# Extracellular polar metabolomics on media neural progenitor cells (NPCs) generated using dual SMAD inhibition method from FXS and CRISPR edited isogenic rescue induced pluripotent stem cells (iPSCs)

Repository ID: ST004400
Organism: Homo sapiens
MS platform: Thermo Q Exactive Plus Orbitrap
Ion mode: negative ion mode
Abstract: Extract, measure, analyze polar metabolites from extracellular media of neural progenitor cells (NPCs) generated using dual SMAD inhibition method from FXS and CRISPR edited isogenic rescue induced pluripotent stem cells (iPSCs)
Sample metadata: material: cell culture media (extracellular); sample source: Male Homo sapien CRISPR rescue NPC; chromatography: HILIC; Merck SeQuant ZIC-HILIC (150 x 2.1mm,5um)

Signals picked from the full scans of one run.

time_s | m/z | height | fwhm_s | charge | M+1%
123 | 212.057 | 1.2e5 | 20 | - | -
123 | 108.032 | 1.2e5 | 40 | - | -
123 | 158.054 | 1.2e5 | 45 | - | -
123 | 123.030 | 1.1e5 | 14 | - | -
123 | 209.154 | 9.7e4 | 7 | - | -
123 | 188.082 | 9.0e4 | 7 | - | -
123 | 149.054 | 9.0e4 | 14 | - | -
123 | 149.071 | 8.9e4 | 14 | - | -
123 | 131.060 | 8.5e4 | 14 | - | -
123 | 187.098 | 8.5e4 | 52 | - | -
123 | 122.054 | 7.9e4 | 9 | - | -
123 | 135.038 | 7.8e4 | 35 | - | -
123 | 313.239 | 7.7e4 | 12 | 1 | 16
123 | 238.085 | 7.5e4 | 7 | - | -
123 | 214.109 | 7.1e4 | 10 | - | -
123 | 124.059 | 7.1e4 | 6 | - | -
123 | 195.067 | 6.6e4 | 17 | - | -
123 | 226.084 | 6.3e4 | 4 | - | -
123 | 154.050 | 6.3e4 | 10 | - | -
123 | 151.014 | 6.2e4 | 6 | - | -
123 | 153.066 | 5.5e4 | 22 | - | -
124 | 253.145 | 1.6e5 | 9 | 1 | 11
125 | 236.078 | 1.3e5 | 10 | - | -
125 | 79.029 | 1.2e5 | 33 | - | -
125 | 188.111 | 1.1e5 | 6 | - | -
125 | 163.050 | 7.0e4 | 6 | - | -
125 | 249.032 | 1.7e5 | 8 | - | -
126 | 232.043 | 6.3e4 | 7 | - | -
128 | 255.066 | 2.8e5 | 8 | 1 | 23
128 | 220.101 | 1.1e5 | 11 | - | -
128 | 155.107 | 1.1e5 | 13 | - | -
128 | 116.906 | 6.6e4 | 9 | - | -
129 | 221.082 | 6.4e5 | 7 | 1 | 10
129 | 165.040 | 2.7e5 | 29 | - | -
129 | 121.029 | 2.1e5 | 101 | - | -
129 | 201.089 | 1.7e5 | 17 | - | -
129 | 218.104 | 1.3e5 | 17 | - | -
129 | 197.083 | 1.2e5 | 32 | - | -
129 | 106.048 | 1.1e5 | 22 | - | -
129 | 218.068 | 1.1e5 | 66 | - | -
129 | 190.061 | 8.7e4 | 9 | - | -
129 | 207.088 | 8.4e4 | 7 | - | -
129 | 164.071 | 5.9e4 | 6 | - | -
129 | 233.068 | 5.5e4 | 7 | - | -
129 | 280.132 | 5.5e4 | 4 | - | -
131 | 157.086 | 9.5e4 | 16 | - | -
131 | 329.234 | 8.3e4 | 14 | - | -
131 | 277.018 | 1.7e5 | 8 | 1 | 12
131 | 342.240 | 6.6e4 | 11 | 1 | 17
132 | 79.956 | 1.3e5 | 25 | - | -
132 | 163.075 | 1.1e5 | 10 | - | -
132 | 288.255 | 8.4e4 | 9 | - | -
133 | 375.182 | 2.8e5 | 10 | 1 | 24
133 | 351.034 | 2.0e5 | 7 | 1 | 18
133 | 84.027 | 1.0e5 | 13 | - | -
133 | 187.006 | 8.8e4 | 9 | - | -
133 | 92.032 | 8.7e4 | 73 | - | -
133 | 140.071 | 6.7e4 | 16 | - | -
133 | 164.034 | 6.1e4 | 12 | - | -
133 | 345.207 | 6.1e4 | 10 | - | -
134 | 301.145 | 2.1e5 | 10 | 1 | 21
135 | 217.073 | 1.0e5 | 22 | - | -
135 | 164.057 | 7.9e4 | 7 | - | -
135 | 199.098 | 7.0e4 | 16 | - | -
135 | 127.003 | 5.8e4 | 9 | - | -
135 | 227.107 | 5.8e4 | 7 | - | -
136 | 251.092 | 8.5e4 | 9 | - | -
136 | 148.039 | 7.9e4 | 13 | - | -
136 | 136.990 | 7.8e4 | 14 | - | -
136 | 130.929 | 7.4e4 | 30 | - | -
136 | 163.050 | 6.5e4 | 6 | - | -
136 | 143.070 | 6.4e4 | 29 | - | -
137 | 242.176 | 4.1e5 | 7 | 1 | 17
138 | 221.104 | 2.0e5 | 9 | 1 | 20
138 | 203.001 | 1.3e5 | 7 | - | -
138 | 133.991 | 9.0e4 | 14 | - | -
138 | 168.049 | 6.9e4 | 6 | - | -
138 | 94.982 | 6.2e4 | 6 | - | -
138 | 197.093 | 5.7e4 | 6 | - | -
138 | 156.066 | 5.6e4 | 10 | - | -
139 | 76.003 | 3.0e5 | 14 | - | -
139 | 171.102 | 2.0e5 | 20 | - | -
139 | 150.041 | 9.7e4 | 12 | - | -
139 | 108.032 | 8.8e4 | 6 | - | -
139 | 84.019 | 8.5e4 | 6 | - | -
139 | 341.281 | 7.2e4 | 9 | 1 | 21
139 | 139.014 | 7.2e4 | 9 | - | -
139 | 167.045 | 6.0e4 | 6 | - | -
139 | 99.055 | 5.8e4 | 6 | - | -
140 | 415.140 | 1.1e5 | 7 | 1 | 28
140 | 399.109 | 9.7e4 | 10 | 1 | 24
141 | 129.091 | 4.9e5 | 13 | - | -
141 | 185.027 | 1.8e5 | 7 | - | -
141 | 166.017 | 1.2e5 | 9 | - | -
141 | 514.285 | 9.8e4 | 9 | 1 | 29
141 | 149.071 | 8.7e4 | 17 | - | -
141 | 229.941 | 8.0e4 | 9 | - | -
142 | 171.048 | 1.9e5 | 6 | - | -
142 | 411.090 | 1.2e5 | 7 | 1 | 11
142 | 72.992 | 1.1e5 | 12 | - | -
142 | 231.124 | 1.1e5 | 6 | - | -
142 | 97.003 | 1.1e5 | 13 | - | -
142 | 165.018 | 8.4e4 | 10 | - | -
142 | 90.026 | 8.4e4 | 27 | - | -
142 | 219.088 | 6.4e4 | 7 | - | -
142 | 187.097 | 6.3e4 | 9 | - | -
144 | 215.093 | 1.4e5 | 10 | - | -
144 | 190.062 | 8.3e4 | 6 | - | -
144 | 158.126 | 7.5e4 | 6 | - | -
144 | 227.093 | 7.5e4 | 20 | - | -
144 | 270.111 | 7.1e4 | 7 | - | -
144 | 85.065 | 6.5e4 | 6 | - | -
144 | 139.974 | 5.7e4 | 6 | - | -
144 | 285.126 | 5.0e5 | 6 | 1 | 18
145 | 115.075 | 7.1e5 | 11 | - | -
145 | 230.013 | 1.4e5 | 3 | - | -
145 | 157.086 | 1.2e5 | 46 | - | -
145 | 154.086 | 9.5e4 | 16 | - | -
145 | 229.156 | 8.9e4 | 4 | - | -
145 | 379.140 | 6.5e4 | 4 | - | -
145 | 97.181 | 6.5e4 | 7 | - | -
145 | 261.135 | 6.0e4 | 9 | - | -
146 | 118.898 | 2.0e5 | 7 | - | -
146 | 116.901 | 1.8e5 | 7 | - | -
146 | 100.984 | 1.1e5 | 17 | - | -
146 | 279.092 | 7.8e4 | 9 | - | -
148 | 118.899 | 3.5e5 | 11 | - | -
148 | 196.010 | 1.0e5 | 16 | - | -
148 | 96.984 | 9.7e4 | 10 | - | -
148 | 118.944 | 7.8e4 | 13 | - | -
148 | 94.924 | 7.6e4 | 6 | - | -
148 | 106.048 | 7.4e4 | 7 | - | -
148 | 174.041 | 7.1e4 | 7 | - | -
148 | 149.082 | 7.0e4 | 9 | - | -
149 | 226.891 | 3.4e5 | 11 | - | -
149 | 324.798 | 1.1e5 | 7 | - | -
149 | 326.796 | 8.0e4 | 7 | - | -
149 | 201.089 | 7.8e4 | 9 | - | -
149 | 412.840 | 7.4e4 | 7 | - | -
149 | 138.055 | 7.2e4 | 45 | - | -
149 | 160.070 | 5.5e4 | 23 | - | -
151 | 174.954 | 3.3e5 | 40 | - | -
151 | 336.859 | 1.2e5 | 7 | - | -
151 | 118.862 | 1.1e5 | 9 | - | -
151 | 334.862 | 9.5e4 | 7 | - | -
151 | 123.030 | 9.2e4 | 7 | - | -
151 | 79.029 | 8.9e4 | 23 | - | -
151 | 218.104 | 8.7e4 | 9 | - | -
151 | 141.029 | 8.0e4 | 9 | - | -
151 | 126.027 | 7.7e4 | 50 | - | -
151 | 118.894 | 6.6e4 | 7 | - | -
152 | 94.003 | 2.8e5 | 10 | - | -
152 | 76.003 | 2.7e5 | 9 | - | -
152 | 172.991 | 1.5e5 | 11 | - | -
152 | 104.024 | 1.4e5 | 23 | - | -
152 | 99.044 | 1.2e5 | 69 | - | -
152 | 168.041 | 9.8e4 | 17 | - | -
152 | 218.068 | 8.9e4 | 36 | - | -
152 | 132.038 | 7.2e4 | 9 | - | -
152 | 414.836 | 6.4e4 | 7 | - | -
152 | 97.003 | 6.2e4 | 6 | - | -
152 | 149.054 | 5.8e4 | 6 | - | -
154 | 134.006 | 2.9e5 | 19 | - | -
154 | 90.970 | 9.2e4 | 40 | - | -
154 | 234.933 | 5.8e4 | 14 | - | -
155 | 84.027 | 9.4e4 | 9 | - | -
155 | 100.003 | 8.7e4 | 10 | - | -
155 | 83.032 | 8.5e4 | 6 | - | -
156 | 78.917 | 7.5e4 | 6 | - | -
156 | 106.048 | 6.3e4 | 9 | - | -
158 | 122.054 | 6.6e4 | 20 | - | -
159 | 98.035 | 1.5e5 | 23 | - | -
159 | 79.956 | 1.3e5 | 16 | - | -
159 | 115.029 | 1.2e5 | 9 | - | -
159 | 178.073 | 1.1e5 | 22 | - | -
159 | 212.057 | 1.1e5 | 14 | - | -
159 | 140.950 | 9.9e4 | 10 | - | -
159 | 152.034 | 9.4e4 | 34 | - | -
159 | 187.073 | 8.8e4 | 10 | - | -
161 | 371.060 | 4.7e5 | 13 | 1 | 21
161 | 74.990 | 1.3e5 | 17 | - | -
161 | 180.077 | 9.2e4 | 63 | - | -
161 | 170.046 | 9.2e4 | 14 | - | -
161 | 218.104 | 9.1e4 | 7 | - | -
161 | 123.066 | 8.7e4 | 14 | - | -
161 | 139.974 | 8.7e4 | 30 | - | -
161 | 184.991 | 8.5e4 | 11 | - | -
161 | 201.089 | 8.4e4 | 12 | - | -
161 | 197.082 | 8.2e4 | 34 | - | -
161 | 217.073 | 8.1e4 | 17 | - | -
161 | 146.046 | 7.7e4 | 6 | - | -
161 | 121.059 | 7.7e4 | 16 | - | -
161 | 96.968 | 7.6e4 | 20 | - | -
161 | 171.077 | 7.5e4 | 29 | - | -
161 | 186.041 | 7.4e4 | 6 | - | -
161 | 215.056 | 6.9e4 | 12 | - | -
161 | 144.019 | 6.8e4 | 10 | - | -
161 | 175.025 | 6.0e4 | 19 | - | -
161 | 134.054 | 5.8e4 | 7 | - | -
161 | 181.051 | 5.7e4 | 6 | - | -
162 | 181.991 | 1.9e5 | 12 | - | -
162 | 219.088 | 8.9e4 | 6 | - | -
162 | 190.061 | 7.6e4 | 23 | - | -
162 | 158.054 | 7.5e4 | 16 | - | -
162 | 149.993 | 7.0e4 | 10 | - | -
162 | 174.041 | 6.5e4 | 9 | - | -
162 | 189.089 | 6.2e4 | 7 | - | -
164 | 195.905 | 1.5e5 | 112 | - | -
164 | 168.049 | 7.1e4 | 7 | - | -
164 | 187.097 | 7.0e4 | 30 | - | -
164 | 193.017 | 6.1e4 | 10 | - | -
165 | 281.108 | 5.6e4 | 24 | - | -
167 | 93.033 | 6.4e5 | 117 | - | -
167 | 233.924 | 1.9e5 | 33 | - | -
167 | 156.943 | 1.4e5 | 40 | - | -
167 | 136.990 | 1.0e5 | 23 | - | -
167 | 220.101 | 8.3e4 | 14 | - | -
167 | 206.046 | 8.0e4 | 23 | - | -
167 | 79.029 | 7.6e4 | 6 | - | -
167 | 216.052 | 5.6e4 | 7 | - | -
168 | 173.957 | 5.3e5 | 40 | - | -
168 | 155.946 | 2.4e5 | 36 | - | -
168 | 286.912 | 1.5e5 | 30 | - | -
168 | 172.070 | 1.3e5 | 13 | - | -
168 | 154.061 | 1.1e5 | 14 | - | -
168 | 189.041 | 9.8e4 | 19 | - | -
168 | 93.044 | 9.6e4 | 42 | - | -
168 | 141.029 | 9.6e4 | 14 | - | -
168 | 149.993 | 7.5e4 | 17 | - | -
168 | 126.030 | 6.6e4 | 7 | - | -
168 | 144.110 | 6.4e4 | 14 | - | -
168 | 153.055 | 6.3e4 | 6 | - | -
168 | 148.039 | 6.0e4 | 22 | - | -
169 | 134.972 | 8.1e4 | 39 | - | -
169 | 288.909 | 7.6e4 | 29 | - | -
169 | 370.869 | 7.3e4 | 30 | - | -
169 | 139.014 | 5.8e4 | 9 | - | -
171 | 117.927 | 1.1e5 | 99 | - | -
171 | 313.931 | 7.5e4 | 24 | - | -
171 | 162.959 | 5.7e4 | 27 | - | -
171 | 294.888 | 5.9e4 | 29 | - | -
172 | 310.902 | 2.5e5 | 32 | - | -
172 | 99.044 | 1.0e5 | 34 | - | -
172 | 80.010 | 5.8e4 | 6 | - | -
174 | 292.892 | 3.6e5 | 32 | - | -
174 | 234.921 | 1.1e5 | 34 | - | -
174 | 152.038 | 8.9e4 | 9 | - | -
174 | 132.048 | 8.8e4 | 13 | - | -
174 | 293.891 | 7.4e4 | 30 | - | -
174 | 116.042 | 6.5e4 | 13 | - | -
175 | 98.948 | 2.7e5 | 7 | - | -
175 | 129.038 | 8.8e4 | 79 | - | -
175 | 174.961 | 8.5e4 | 24 | - | -
175 | 140.071 | 7.3e4 | 16 | - | -
177 | 79.956 | 1.7e5 | 10 | - | -
177 | 143.070 | 7.5e4 | 24 | - | -
177 | 311.902 | 6.4e4 | 27 | - | -
178 | 137.023 | 1.0e5 | 62 | - | -
178 | 218.104 | 7.5e4 | 7 | - | -
178 | 181.071 | 7.3e4 | 6 | - | -
178 | 83.032 | 6.7e4 | 9 | - | -
178 | 220.084 | 6.6e4 | 3 | - | -
178 | 167.045 | 6.2e4 | 9 | - | -
178 | 192.077 | 5.9e4 | 13 | - | -
178 | 117.055 | 5.7e4 | 16 | - | -
179 | 174.022 | 1.8e5 | 72 | - | -
179 | 190.061 | 7.2e4 | 14 | - | -
179 | 163.051 | 6.7e4 | 9 | - | -
179 | 149.071 | 6.7e4 | 24 | - | -
179 | 185.154 | 5.9e4 | 10 | - | -
181 | 94.003 | 2.6e5 | 13 | - | -
181 | 98.035 | 1.6e5 | 11 | - | -
181 | 137.046 | 1.2e5 | 10 | - | -
181 | 76.987 | 7.3e4 | 10 | - | -
181 | 72.008 | 7.1e4 | 6 | - | -
181 | 219.088 | 7.1e4 | 9 | - | -
181 | 141.029 | 6.9e4 | 10 | - | -
182 | 101.060 | 3.9e5 | 69 | - | -
182 | 79.956 | 3.5e5 | 6 | - | -
182 | 140.045 | 1.5e5 | 11 | - | -
182 | 115.014 | 1.3e5 | 11 | - | -
182 | 137.071 | 1.2e5 | 14 | - | -
182 | 272.883 | 1.1e5 | 159 | - | -
182 | 172.070 | 9.9e4 | 6 | - | -
182 | 217.072 | 9.6e4 | 16 | - | -
182 | 84.019 | 9.5e4 | 10 | - | -
182 | 132.039 | 9.2e4 | 6 | - | -
182 | 100.003 | 9.2e4 | 29 | - | -
182 | 144.019 | 8.4e4 | 6 | - | -
182 | 125.071 | 8.2e4 | 16 | - | -
182 | 155.045 | 8.2e4 | 13 | - | -
182 | 106.048 | 8.2e4 | 9 | - | -
182 | 215.068 | 7.3e4 | 6 | - | -
182 | 122.054 | 7.2e4 | 9 | - | -
182 | 154.086 | 7.1e4 | 29 | - | -
182 | 152.082 | 6.9e4 | 10 | - | -
182 | 186.041 | 6.9e4 | 6 | - | -
182 | 84.044 | 6.7e4 | 11 | - | -
182 | 96.968 | 6.6e4 | 9 | - | -
182 | 94.982 | 6.4e4 | 7 | - | -
182 | 151.070 | 6.2e4 | 9 | - | -
182 | 176.065 | 5.5e4 | 7 | - | -
184 | 76.003 | 3.0e5 | 11 | - | -
184 | 97.003 | 1.3e5 | 13 | - | -
184 | 79.029 | 9.7e4 | 16 | - | -
184 | 106.036 | 8.7e4 | 10 | - | -
184 | 95.060 | 8.5e4 | 54 | - | -
184 | 139.014 | 8.1e4 | 9 | - | -
184 | 73.016 | 8.0e4 | 9 | - | -
184 | 112.003 | 6.0e4 | 9 | - | -
184 | 217.084 | 5.9e4 | 6 | - | -
185 | 121.028 | 3.3e5 | 34 | - | -
185 | 169.051 | 1.9e5 | 30 | - | -
185 | 108.032 | 1.3e5 | 17 | - | -
185 | 201.089 | 1.3e5 | 11 | - | -
185 | 104.024 | 1.1e5 | 13 | - | -
185 | 123.066 | 1.0e5 | 11 | - | -
185 | 189.041 | 9.2e4 | 17 | - | -
185 | 154.061 | 9.1e4 | 10 | - | -
185 | 158.054 | 8.7e4 | 10 | - | -
185 | 92.032 | 8.1e4 | 14 | - | -
185 | 119.043 | 8.0e4 | 10 | - | -
185 | 149.082 | 7.7e4 | 10 | - | -
185 | 157.013 | 7.4e4 | 6 | - | -
185 | 126.030 | 6.9e4 | 9 | - | -
185 | 207.088 | 6.5e4 | 11 | - | -
187 | 415.023 | 8.2e4 | 20 | - | -
187 | 376.034 | 8.2e4 | 19 | - | -
187 | 168.049 | 8.1e4 | 22 | - | -
187 | 353.078 | 6.3e4 | 16 | - | -
188 | 120.995 | 5.8e5 | 112 | - | -
188 | 729.088 | 3.2e5 | 13 | 1 | 49
188 | 604.992 | 1.7e5 | 15 | 1 | 44
188 | 386.955 | 1.1e5 | 13 | 1 | 16
188 | 527.015 | 7.9e4 | 17 | - | -
188 | 564.137 | 8.1e4 | 19 | 1 | 34
189 | 176.020 | 6.9e5 | 14 | 2 | 22
189 | 106.980 | 4.9e5 | 159 | - | -
189 | 213.078 | 1.1e5 | 73 | - | -
189 | 308.977 | 1.0e5 | 9 | - | -
189 | 178.073 | 7.6e4 | 17 | - | -
189 | 226.084 | 6.2e4 | 6 | - | -
189 | 88.262 | 5.9e4 | 7 | - | -
191 | 356.048 | 2.3e5 | 16 | - | -
191 | 72.992 | 1.8e5 | 32 | - | -
191 | 147.030 | 1.7e5 | 26 | - | -
191 | 89.036 | 1.2e5 | 159 | - | -
191 | 367.028 | 1.1e5 | 13 | 1 | 36
191 | 170.046 | 8.9e4 | 16 | - | -
191 | 158.054 | 8.1e4 | 11 | - | -
191 | 114.935 | 6.2e4 | 9 | - | -
192 | 375.031 | 4.2e5 | 17 | - | -
192 | 79.956 | 3.5e5 | 11 | - | -
192 | 352.041 | 2.3e5 | 25 | - | -
192 | 130.936 | 1.5e5 | 11 | - | -
192 | 128.885 | 7.5e4 | 7 | - | -
192 | 72.942 | 7.4e4 | 7 | - | -
192 | 140.071 | 7.2e4 | 26 | - | -
192 | 177.018 | 5.8e4 | 6 | - | -
193 | 403.049 | 5.8e4 | 16 | - | -
194 | 131.932 | 1.2e5 | 13 | - | -
194 | 143.070 | 8.5e4 | 6 | - | -
194 | 154.983 | 8.3e4 | 9 | - | -
194 | 115.029 | 7.9e4 | 13 | - | -
195 | 241.083 | 2.9e5 | 24 | - | -
195 | 126.940 | 2.7e5 | 14 | - | -
195 | 146.024 | 1.3e5 | 132 | - | -
195 | 197.082 | 8.4e4 | 14 | - | -
195 | 157.086 | 8.0e4 | 11 | - | -
195 | 170.081 | 7.2e4 | 59 | - | -
195 | 119.043 | 7.0e4 | 7 | - | -
195 | 148.039 | 6.8e4 | 6 | - | -
195 | 144.019 | 6.7e4 | 9 | - | -
195 | 126.904 | 5.8e4 | 6 | - | -
197 | 117.018 | 6.7e5 | 265 | - | -
197 | 98.035 | 1.5e5 | 6 | - | -
197 | 122.043 | 1.1e5 | 13 | - | -
197 | 187.098 | 9.7e4 | 10 | - | -
197 | 111.044 | 8.9e4 | 37 | - | -
197 | 137.046 | 8.5e4 | 10 | - | -
197 | 217.072 | 8.2e4 | 11 | - | -
197 | 93.044 | 7.4e4 | 7 | - | -
197 | 139.974 | 7.3e4 | 11 | - | -
197 | 164.065 | 6.7e4 | 6 | - | -
197 | 149.082 | 6.6e4 | 6 | - | -
198 | 96.968 | 8.2e4 | 10 | - | -
199 | 104.024 | 1.4e5 | 6 | - | -
199 | 172.051 | 9.1e4 | 24 | - | -
202 | 124.990 | 1.2e5 | 10 | - | -
202 | 132.867 | 7.2e4 | 20 | - | -
204 | 93.033 | 6.7e5 | 125 | - | -
204 | 239.140 | 2.4e5 | 171 | - | -
204 | 114.935 | 8.2e4 | 7 | - | -
205 | 94.040 | 1.4e5 | 6 | - | -
205 | 100.998 | 1.3e5 | 17 | - | -
205 | 79.029 | 1.2e5 | 19 | - | -
205 | 123.030 | 1.0e5 | 17 | - | -
205 | 267.100 | 9.8e4 | 16 | - | -
205 | 122.054 | 8.4e4 | 14 | - | -
205 | 215.093 | 8.3e4 | 9 | - | -
